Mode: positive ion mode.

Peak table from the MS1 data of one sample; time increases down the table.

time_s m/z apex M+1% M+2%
392 115.966 1.9e1 - -
393 241.882 8.7e0 - -
394 143.963 1.1e1 - -
394 140.961 7.1e0 - -
394 110.020 1.8e1 - -
395 1209.405 6.7e0 - -
396 154.991 1.4e1 - -
396 102.013 9.1e0 - -
398 100.509 1.5e1 - -
399 112.017 3.2e1 - -
399 145.931 1.3e1 - -
399 102.032 9.7e0 - -
400 111.519 9.1e0 - -
400 114.968 1.2e1 - -
401 159.966 1.7e1 - -
402 171.992 1.4e1 - -
402 112.960 1.4e1 - -
402 143.958 9.1e0 - -
403 158.005 1.9e1 - -
403 102.016 1.2e1 - -
403 145.934 1.8e1 - -
404 113.965 6.1e1 - -
404 557.161 2.7e1 - -
404 159.124 1.3e1 - -
405 110.015 1.5e1 - -
405 241.889 9.5e0 - -
406 186.957 5.6e1 - -
406 171.991 2.3e1 - -
406 143.963 1.2e1 - -
406 117.934 7.0e0 - -
406 125.974 7.1e0 - -
407 130.004 1.1e1 - -
408 143.043 6.1e0 - -
408 140.955 7.1e0 - -
409 141.960 4.3e1 - -
409 114.969 1.2e1 - -
410 158.006 1.6e1 - -
410 169.977 1.7e1 - -
410 130.010 1.2e1 - -
412 128.951 5.8e1 - -
412 100.509 2.1e1 - -
412 331.078 9.1e0 - -
412 113.017 7.1e0 - -
413 169.981 1.4e1 - -
413 112.956 1.1e1 - -
414 139.996 7.1e0 - -
414 115.964 1.6e1 - -
414 145.927 1.0e1 - -
414 102.018 7.7e0 - -
416 112.962 1.5e1 - -
417 110.019 2.4e1 - -
418 115.968 2.3e1 - -
418 100.509 1.7e1 - -
418 139.986 1.3e1 - -
419 631.140 2.8e1 - -
419 273.184 2.3e1 - -
419 158.003 2.1e1 - -
419 558.171 2.9e1 - -
420 111.519 1.6e1 - -
420 498.153 3.3e1 - -
421 509.131 8.1e0 - -
421 143.960 1.6e1 - -
422 145.929 1.3e1 - -
423 111.981 1.6e1 - -
423 156.962 9.0e0 - -
424 128.955 4.5e1 - -
424 141.962 3.7e1 - -
425 241.882 1.5e1 - -
425 130.006 8.0e0 - -
425 114.970 8.0e0 - -
426 186.956 4.3e1 - -
426 115.967 1.7e1 - -
427 909.292 2.3e1 - -
427 910.311 1.1e1 - -
428 692.348 4.8e1 - -
428 384.161 3.9e1 - -
428 312.234 3.5e1 - -
428 1094.517 5.8e1 - -
428 167.144 5.0e1 - -
428 1038.590 5.0e1 - -
428 121.100 2.1e1 - -
428 301.072 1.6e1 - -
428 117.071 1.0e1 - -
428 161.132 8.1e0 - -
429 719.370 5.5e1 - -
429 265.215 3.2e1 - -
429 469.339 3.1e1 - -
429 1040.598 1.7e1 - -
429 777.287 1.5e1 - -
429 663.409 1.2e1 - -
429 701.399 9.1e0 - -
429 391.273 8.1e0 - -
429 133.102 5.3e1 - -
429 374.288 5.2e1 - -
429 135.119 5.2e1 - -
429 594.288 5.0e1 - -
429 424.148 3.5e1 - -
429 696.408 2.8e1 - -
429 107.088 2.5e1 - -
429 381.161 1.8e1 - -
429 163.115 1.6e1 - -
429 109.101 1.6e1 - -
429 197.142 1.0e1 - -
429 111.079 9.9e0 - -
429 145.097 8.1e0 - -
430 388.156 1.4e1 - -
430 236.174 1.2e1 - -
430 267.066 4.7e1 - -
430 362.144 2.6e1 - -
431 732.348 1.3e1 - -
431 374.297 5.5e1 - -
433 425.170 1.8e1 - -
434 139.986 1.3e1 - -
435 112.516 1.0e1 - -
435 130.008 1.1e1 - -
435 111.519 1.0e1 - -
436 319.980 1.5e1 - -
436 143.961 1.3e1 - -
437 149.950 6.7e0 - -
437 141.961 3.7e1 - -
437 115.963 1.4e1 - -
437 117.962 7.1e0 - -
438 241.882 1.4e1 - -
439 110.018 2.1e1 - -
439 154.992 1.2e1 - -
440 126.965 7.1e0 - -
440 142.964 6.6e0 - -
440 112.016 3.8e1 - -
441 241.885 1.3e1 - -
441 182.982 1.2e1 - -
442 401.178 1.7e1 - -
443 158.005 1.8e1 - -
445 141.963 4.2e1 - -
445 110.019 2.5e1 - -
445 269.175 1.7e1 - -
445 159.970 1.6e1 - -
445 149.950 1.0e1 - -
445 112.516 9.1e0 - -
445 186.959 5.7e1 - -
445 145.931 1.5e1 - -
446 100.508 1.8e1 - -
446 114.975 9.5e0 - -
448 143.961 1.2e1 - -
448 111.983 2.1e1 - -
448 140.996 9.6e0 - -
449 115.970 1.6e1 - -
449 102.012 8.1e0 - -
449 111.521 1.2e1 - -
450 147.117 5.8e1 - -
450 285.066 3.6e1 - -
450 154.988 1.6e1 - -
451 139.990 1.1e1 - -
451 102.016 8.1e0 - -
452 169.978 1.7e1 - -
452 325.100 1.5e1 - -
452 557.172 1.0e1 - -
453 626.462 5.6e1 - -
453 167.143 5.5e1 - -
453 1102.559 3.9e1 - -
453 597.300 3.1e1 - -
453 662.487 2.8e1 - -
453 711.402 2.7e1 - -
453 615.300 2.2e1 - -
453 125.101 2.2e1 - -
453 425.295 2.2e1 - -
453 123.119 1.5e1 - -
453 1095.536 1.2e1 - -
454 1047.638 4.3e1 - -
454 259.206 4.3e1 - -
454 471.348 2.1e1 - -
454 121.103 2.0e1 - -
454 736.389 1.7e1 - -
454 109.101 1.2e1 - -
454 330.268 1.2e1 - -
454 661.503 5.5e1 - -
454 426.176 4.7e1 46 -
454 111.081 2.1e1 - -
454 679.206 1.1e1 - -
455 613.309 4.9e1 - -
455 376.309 4.7e1 - -
455 297.240 3.3e1 - -
455 136.127 1.1e1 - -
456 130.964 3.3e1 - -
456 251.073 1.0e1 - -
457 141.959 2.6e1 - -
457 195.586 7.1e0 - -
458 349.274 1.5e1 - -
458 369.203 4.3e1 - -
458 770.326 9.1e0 - -
459 685.448 5.4e1 - -
459 119.084 4.1e1 - -
459 583.357 2.6e1 - -
459 983.454 1.1e1 - -
459 596.312 5.8e1 - -
459 121.101 4.1e1 15 -
459 268.071 2.8e1 - -
459 107.085 2.4e1 - -
460 467.271 2.4e1 - -
460 113.100 1.4e1 - -
460 580.160 9.0e0 - -
